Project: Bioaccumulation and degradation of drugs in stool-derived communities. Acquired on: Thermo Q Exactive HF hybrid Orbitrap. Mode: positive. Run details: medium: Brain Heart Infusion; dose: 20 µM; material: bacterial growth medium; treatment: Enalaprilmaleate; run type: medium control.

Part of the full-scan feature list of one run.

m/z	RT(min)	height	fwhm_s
189.1233	2.21	3.6e5	4
322.1395	2.21	3.3e5	2
344.1817	2.22	2.3e6	2
345.2211	2.22	1.2e6	3
317.1818	2.22	1.1e6	3
429.2347	2.22	8.0e5	2
279.6681	2.22	7.4e5	2
653.3392	2.22	4.1e5	3
368.2182	2.22	4.0e5	4
132.5721	2.22	3.8e5	2
171.0764	2.22	3.4e5	3
318.1662	2.22	3.2e5	4
225.1236	2.22	1.3e6	4
203.1293	2.22	8.1e5	3
162.0761	2.22	7.8e5	4
193.0971	2.22	5.8e5	3
219.0976	2.22	5.7e5	4
291.1338	2.22	4.4e5	2
272.1606	2.22	3.8e5	3
265.6524	2.22	3.6e5	2
338.1823	2.23	2.2e6	3
233.1034	2.23	1.8e6	2
419.2320	2.23	1.7e6	3
228.1232	2.23	7.1e5	2
446.0540	2.23	4.5e5	2
343.1878	2.24	3.0e6	2
713.0673	2.24	2.9e6	3
711.0703	2.24	2.5e6	3
715.0643	2.24	2.2e6	3
709.0732	2.24	1.4e6	3
717.0612	2.24	1.3e6	3
279.0977	2.24	1.2e6	2
329.1499	2.24	9.9e5	2
474.2352	2.24	8.5e5	3
334.1398	2.24	5.3e5	2
338.0499	2.24	4.9e5	2
719.0582	2.24	4.8e5	3
499.0572	2.24	4.4e5	2
340.0477	2.24	4.1e5	2
444.0571	2.24	3.9e5	2
501.0543	2.24	3.8e5	2
448.0509	2.24	3.4e5	2
63.5395	2.25	3.2e6	2
132.0657	2.25	2.8e6	2
146.0812	2.25	1.7e6	3
185.0557	2.25	9.8e5	2
229.0833	2.25	7.2e5	2
226.1184	2.25	4.5e5	2
214.0837	2.25	4.2e5	2
272.1241	2.25	3.9e5	3
707.0763	2.25	3.8e5	2
63.7898	2.25	3.6e5	2
136.0758	2.25	3.4e5	7
497.0610	2.25	3.2e5	2
202.0823	2.25	2.6e6	2
160.1081	2.25	2.3e6	3
247.1080	2.25	2.1e6	2
195.1057	2.25	1.2e6	2
336.1918	2.25	1.2e6	3
490.2762	2.25	1.1e6	4
213.0868	2.25	6.5e5	2
187.0714	2.25	3.7e5	3
279.1375	2.26	4.6e6	2
273.1917	2.26	1.9e6	2
375.1914	2.26	1.3e6	2
157.1085	2.26	1.3e6	2
159.1241	2.26	1.1e6	2
253.0297	2.26	8.1e5	2
371.1929	2.26	7.2e5	2
70.0662	2.26	5.3e5	2
332.1273	2.26	5.1e5	2
130.0500	2.26	5.0e5	6
194.1290	2.26	3.8e5	2
375.2028	2.26	3.4e5	2
216.0978	2.27	3.3e6	3
196.0968	2.27	1.8e6	2
199.0714	2.27	1.3e6	3
84.9117	2.27	1.3e6	3
217.1180	2.27	9.6e5	2
167.0815	2.27	8.3e5	2
110.0715	2.27	7.3e5	2
417.2162	2.27	7.0e5	4
427.2073	2.27	6.1e5	3
256.1293	2.27	5.9e5	2
86.9090	2.27	5.8e5	2
321.1557	2.27	4.8e5	2
459.2605	2.27	4.1e5	2
121.0839	2.27	4.5e6	1
229.0641	2.27	4.3e6	2
141.1023	2.27	3.4e6	2
227.1390	2.27	2.8e6	2
408.2239	2.27	2.1e6	2
210.1006	2.27	1.5e6	2
287.1716	2.27	1.4e6	3
260.1428	2.28	3.7e6	2
84.0812	2.28	3.5e6	2
269.1261	2.28	1.8e6	1
354.1788	2.28	1.6e6	1
477.2375	2.28	1.3e6	3
96.3098	2.28	1.1e6	2
601.3344	2.28	8.4e5	2
189.1134	2.28	8.1e5	1
359.2287	2.28	6.6e5	2
288.1557	2.28	6.4e5	4
712.4141	2.28	5.0e5	2
499.1988	2.28	3.7e6	2
144.0808	2.28	3.5e6	2
146.0601	2.28	3.3e6	2
159.0918	2.28	2.9e6	2
553.3344	2.28	2.0e6	7
145.1084	2.28	1.8e6	2
132.0809	2.28	1.8e6	2
215.1391	2.28	1.1e6	3
114.8930	2.28	1.1e6	3
206.0947	2.28	1.1e6	2
354.9416	2.28	8.4e5	1
96.3117	2.28	8.2e5	2
297.1324	2.28	7.5e5	2
210.1285	2.29	4.3e6	2
91.0546	2.29	2.6e6	2
664.1912	2.29	2.4e6	1
166.6874	2.29	2.3e6	2
165.4882	2.29	2.1e6	2
315.9306	2.29	1.5e6	2
121.0779	2.29	1.2e6	2
93.0702	2.29	1.1e6	2
190.0862	2.29	1.1e6	2
207.1129	2.29	9.9e5	2
192.0956	2.29	9.6e5	2
119.0731	2.29	8.4e5	2
523.0546	2.29	8.1e5	2
302.5223	2.29	6.9e5	4
120.4506	2.29	6.1e5	2
104.0626	2.29	5.2e5	2
112.8959	2.30	3.5e6	4
457.1964	2.30	3.0e6	2
484.0440	2.30	2.5e6	2
130.0652	2.30	2.0e6	3
244.0928	2.30	1.4e6	3
315.1816	2.30	1.4e6	2
353.1374	2.30	1.4e6	2
317.9283	2.30	9.9e5	2
545.1174	2.30	9.0e5	2
240.1454	2.30	8.2e5	2
378.1193	2.30	5.4e5	3
282.0487	2.30	3.1e6	3
528.9946	2.30	2.2e6	2
124.9227	2.30	1.9e6	2
404.1348	2.30	1.6e6	3
146.1652	2.30	1.3e6	7
112.0508	2.30	8.0e5	3
79.9901	2.30	7.3e5	2
171.1128	2.30	5.9e5	6
409.9206	2.31	4.0e6	2
206.8859	2.31	3.1e6	2
411.0483	2.31	3.0e6	2
433.2447	2.31	2.2e6	3
252.0456	2.31	2.0e6	3
437.2161	2.31	1.6e6	4
591.2899	2.31	1.4e6	5
471.2005	2.31	1.4e6	3
201.0888	2.31	1.4e6	3
117.1024	2.31	1.3e6	2
411.9187	2.31	1.1e6	2
602.3661	2.31	1.0e6	3
208.8841	2.31	8.4e5	2
493.8820	2.31	5.9e5	2
629.2459	2.31	5.8e5	2
290.8472	2.32	4.0e6	2
399.2601	2.32	1.8e6	7
114.0915	2.32	1.5e6	6
331.1167	2.32	1.2e6	2
293.1131	2.32	1.1e6	1
302.1498	2.32	1.1e6	3
543.8596	2.32	6.5e5	2
375.9364	2.32	4.4e6	2
377.0641	2.32	4.2e6	2
427.2187	2.32	1.8e6	2
459.8979	2.32	1.5e6	2
301.0950	2.32	1.4e6	5
461.0252	2.32	1.4e6	2
465.1748	2.32	1.3e6	2
377.9342	2.32	1.2e6	2
345.1843	2.32	1.1e6	3
292.8452	2.32	1.0e6	2
249.1268	2.32	9.7e5	2
587.3187	2.32	6.0e5	2
365.1930	2.32	5.6e5	2
442.2659	2.32	4.8e5	4
131.6776	2.33	2.3e6	2
132.5283	2.33	2.3e6	2
173.1285	2.33	2.2e6	3
86.1019	2.33	1.6e6	2
171.1492	2.33	5.3e5	4
265.1118	2.34	3.7e6	3
242.1613	2.34	1.8e6	2
431.2321	2.34	1.7e6	3
86.0914	2.34	7.6e5	4
469.1878	2.34	6.8e5	4
245.1862	2.34	5.9e5	3
74.0605	2.34	4.5e5	3
209.1285	2.34	3.1e6	2
524.3079	2.34	1.9e6	3
195.1604	2.34	1.7e6	2
305.0664	2.34	1.5e6	2
227.1522	2.34	1.0e6	4
264.1107	2.34	7.1e5	3
182.9853	2.34	5.3e5	3
295.1652	2.35	2.9e6	3
332.2181	2.35	2.0e6	4
300.0416	2.35	1.5e6	2
618.2590	2.35	1.3e6	2
359.2289	2.35	1.2e6	2
334.1788	2.35	1.1e6	2
548.3068	2.35	1.0e6	2
391.2079	2.35	7.2e5	2
669.3935	2.35	7.1e5	2
728.4073	2.35	6.3e5	3
489.2709	2.35	5.5e5	3
114.0663	2.35	5.3e5	2
417.2161	2.35	4.9e5	1
445.2114	2.35	4.2e5	2
203.2231	2.36	4.4e6	3
330.1661	2.36	4.3e6	4
196.0968	2.36	1.9e6	2
360.1917	2.36	1.5e6	2
227.1390	2.36	1.4e6	3
230.1520	2.36	1.2e6	2
292.1655	2.36	1.2e6	2
171.1128	2.36	9.6e5	2
286.1397	2.36	8.1e5	2
562.2901	2.36	7.8e5	2
327.1428	2.36	7.1e5	2
607.3816	2.36	6.6e5	2
150.0582	2.36	6.0e5	6
104.1073	2.36	4.6e5	2
233.0436	2.36	1.9e6	2
550.7925	2.36	1.5e6	2
631.3453	2.36	1.5e6	2
711.3605	2.36	1.4e6	2
600.2460	2.36	8.5e5	3
384.1890	2.36	8.5e5	2
366.2022	2.36	8.1e5	2
765.4873	2.36	8.1e5	2
397.1849	2.36	7.2e5	2
669.3001	2.36	6.3e5	2
404.1582	2.36	6.0e5	2
776.9071	2.36	6.0e5	2
200.1645	2.36	4.3e5	3
144.1019	2.37	3.8e6	2
182.0812	2.37	2.6e6	2
588.3505	2.37	2.1e6	2
160.0969	2.37	1.7e6	2
368.1220	2.37	1.7e6	2
270.1562	2.37	1.5e6	3
239.1138	2.37	1.4e6	2
196.1807	2.37	1.2e6	2
479.2978	2.37	9.0e5	2
260.0532	2.37	7.5e5	2
379.2077	2.37	6.8e5	2
169.0972	2.37	5.5e5	2
585.2527	2.37	4.5e5	2
838.4460	2.38	3.4e6	2
360.1321	2.38	3.3e6	2
212.1393	2.38	2.6e6	2
318.2024	2.38	2.4e6	2
461.2606	2.38	2.0e6	4
358.1195	2.38	1.4e6	2
356.1584	2.38	1.3e6	2
130.0865	2.38	1.1e6	3
204.1232	2.38	7.9e5	2
213.1234	2.38	7.3e5	3
80.0499	2.38	6.9e5	2
102.0916	2.38	6.8e5	2
329.1820	2.38	4.1e6	3
320.1636	2.38	3.3e6	2
275.1716	2.38	2.8e6	2
346.2339	2.38	2.1e6	3
326.2074	2.39	3.0e6	2
547.2975	2.39	1.4e6	4
117.7270	2.40	3.9e6	2
553.2984	2.40	3.2e6	3
257.1475	2.40	2.9e6	2
236.1624	2.40	1.8e6	1
821.4402	2.40	1.7e6	3
462.3039	2.40	4.2e6	2
443.2864	2.40	3.4e6	2
140.0682	2.40	2.3e6	3
614.3064	2.41	1.6e6	5
527.3191	2.41	1.0e6	3
62.0606	2.42	3.9e6	2
292.1656	2.42	3.8e6	2
326.1479	2.42	3.5e6	3
181.0971	2.42	2.4e6	2
70.0656	2.42	2.2e6	3
405.2709	2.42	1.8e6	2
97.0764	2.42	1.6e6	2
159.0765	2.42	1.0e6	2
187.1079	2.42	9.1e5	2
255.1107	2.42	6.9e5	2
600.2466	2.43	3.5e6	2
805.3915	2.43	3.2e6	2
673.2961	2.43	2.4e6	4
300.1918	2.43	2.2e6	2
389.2400	2.43	1.7e6	2
102.1281	2.43	1.6e6	1
284.1972	2.43	1.5e6	2
64.0381	2.43	1.3e6	2
371.2290	2.43	1.1e6	2
276.1344	2.43	2.5e6	2
518.2648	2.43	2.4e6	2
224.1395	2.43	1.9e6	2
510.3285	2.43	1.5e6	2
243.1090	2.43	1.4e6	2
87.0267	2.43	1.3e6	2
876.4021	2.43	1.3e6	2
314.2079	2.43	1.1e6	2
145.0972	2.43	1.1e6	2
399.2604	2.43	1.0e6	2
345.2136	2.43	9.8e5	4
486.2926	2.43	8.8e5	2
357.1769	2.43	8.8e5	4
383.2292	2.43	8.6e5	2
353.0291	2.43	6.6e5	2
166.0534	2.43	6.2e5	3
102.0553	2.44	4.2e6	2
747.3382	2.44	3.2e6	2
151.0580	2.44	3.1e6	2
146.0813	2.44	1.8e6	2
320.1618	2.44	1.6e6	2
254.1613	2.44	1.4e6	3
554.3330	2.44	1.4e6	2
814.4563	2.44	1.3e6	2
610.3569	2.44	1.3e6	2
450.2452	2.44	1.3e6	2
61.0113	2.44	1.3e6	2
148.0428	2.44	8.5e5	2
151.0552	2.44	8.4e5	2
418.2168	2.44	7.0e5	2
150.5748	2.44	6.8e5	2
238.1550	2.44	5.8e5	2
330.2137	2.44	5.2e5	3
403.2556	2.44	5.0e5	3
195.1606	2.45	2.6e6	2
553.3346	2.45	2.1e6	3
242.1136	2.45	2.0e6	2
796.3641	2.45	1.8e6	2
141.0820	2.45	1.7e6	2
401.2875	2.45	9.0e5	2
157.1022	2.45	8.4e5	2
415.2554	2.45	6.3e5	3
364.1885	2.45	6.1e5	3
199.1079	2.45	6.0e5	3
473.2978	2.45	5.5e5	2
391.2080	2.45	5.3e5	3
368.2296	2.45	4.4e5	3
304.1505	2.45	4.4e5	2
221.0921	2.45	1.7e6	2
306.1474	2.45	1.4e6	2
126.1028	2.45	1.2e6	2
382.2451	2.45	5.6e5	3
795.4244	2.45	5.5e5	2
329.1282	2.45	5.4e5	2
185.0922	2.45	5.3e5	2
200.1646	2.45	5.3e5	5
125.0711	2.45	4.8e5	4
657.2465	2.45	3.9e5	2
121.0844	2.45	3.5e5	4
233.1131	2.45	3.2e5	2
157.0973	2.46	1.4e6	3
429.2706	2.46	1.2e6	5
84.0812	2.46	1.1e6	5
155.0815	2.46	1.0e6	3
470.2977	2.46	9.8e5	4
217.1184	2.46	7.1e5	3
444.2820	2.46	6.1e5	2
370.1741	2.46	5.2e5	3
84.2664	2.46	4.5e5	2
300.2027	2.46	4.3e5	2
244.1295	2.46	3.9e5	2
189.0870	2.46	3.8e5	2
375.2127	2.46	3.3e5	3
378.2024	2.47	3.7e6	3
72.4882	2.47	2.6e6	2
472.2767	2.47	2.2e6	2
330.2026	2.47	1.9e6	3
86.0605	2.47	1.7e6	3
270.1562	2.47	1.7e6	3
274.1761	2.47	1.5e6	3
652.9047	2.47	1.5e6	2
72.4895	2.47	1.3e6	2
357.2133	2.47	1.3e6	3
163.0979	2.47	1.1e6	2
289.1394	2.47	1.1e6	3
72.5997	2.47	7.8e5	2
163.1023	2.47	7.7e5	2
365.1922	2.47	7.6e5	3
263.1715	2.47	7.6e5	2
359.2292	2.47	6.7e5	4
201.1235	2.47	6.5e5	3
